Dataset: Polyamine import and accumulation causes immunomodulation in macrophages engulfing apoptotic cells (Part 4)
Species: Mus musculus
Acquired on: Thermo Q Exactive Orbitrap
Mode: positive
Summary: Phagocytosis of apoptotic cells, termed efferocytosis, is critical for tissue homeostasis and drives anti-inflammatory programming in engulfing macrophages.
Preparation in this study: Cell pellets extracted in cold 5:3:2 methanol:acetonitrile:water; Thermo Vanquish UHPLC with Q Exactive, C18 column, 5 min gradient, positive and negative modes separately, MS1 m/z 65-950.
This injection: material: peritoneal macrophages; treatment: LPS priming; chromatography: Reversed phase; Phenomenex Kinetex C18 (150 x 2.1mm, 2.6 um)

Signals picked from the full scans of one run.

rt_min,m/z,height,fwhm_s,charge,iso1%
2.35,102.066,5.6e4,4,-,-
2.35,146.071,5.3e4,4,-,-
2.35,174.112,5.1e4,8,-,-
2.35,166.061,5.1e4,9,-,-
2.35,204.087,4.9e4,3,-,-
2.35,182.092,4.8e4,4,-,-
2.35,188.093,4.6e4,2,-,-
2.35,114.103,4.5e4,2,-,-
2.35,190.108,4.4e4,4,-,-
2.35,162.090,4.4e4,16,-,-
2.35,206.103,4.1e4,2,-,-
2.35,183.087,3.8e4,5,-,-
2.35,197.066,3.6e4,3,-,-
2.35,155.092,3.6e4,19,-,-
2.35,118.065,3.4e4,3,-,-
2.35,139.098,3.3e4,4,-,-
2.35,184.071,3.0e4,5,-,-
2.35,207.087,2.9e4,7,-,-
2.35,158.056,2.9e4,10,-,-
2.35,114.079,2.8e4,3,-,-
2.35,157.097,2.8e4,4,-,-
2.35,164.118,2.8e4,3,-,-
2.35,160.087,2.7e4,9,-,-
2.35,216.123,2.7e4,10,-,-
2.35,209.103,2.7e4,4,-,-
2.35,189.076,2.5e4,3,-,-
2.35,174.077,2.5e4,1,-,-
2.35,220.082,2.4e4,8,-,-
2.35,126.030,2.2e4,6,-,-
2.35,155.069,2.2e4,10,-,-
2.35,121.059,2.0e4,4,-,-
2.35,194.092,2.0e4,3,-,-
2.35,67.030,2.0e4,7,-,-
2.36,74.097,1.2e6,5,-,-
2.36,298.273,7.1e4,2,-,-
2.36,343.331,6.0e4,2,-,-
2.36,280.262,5.2e4,2,-,-
2.36,610.182,2.6e4,7,-,-
2.36,136.082,2.6e4,6,-,-
2.37,225.098,3.8e4,5,-,-
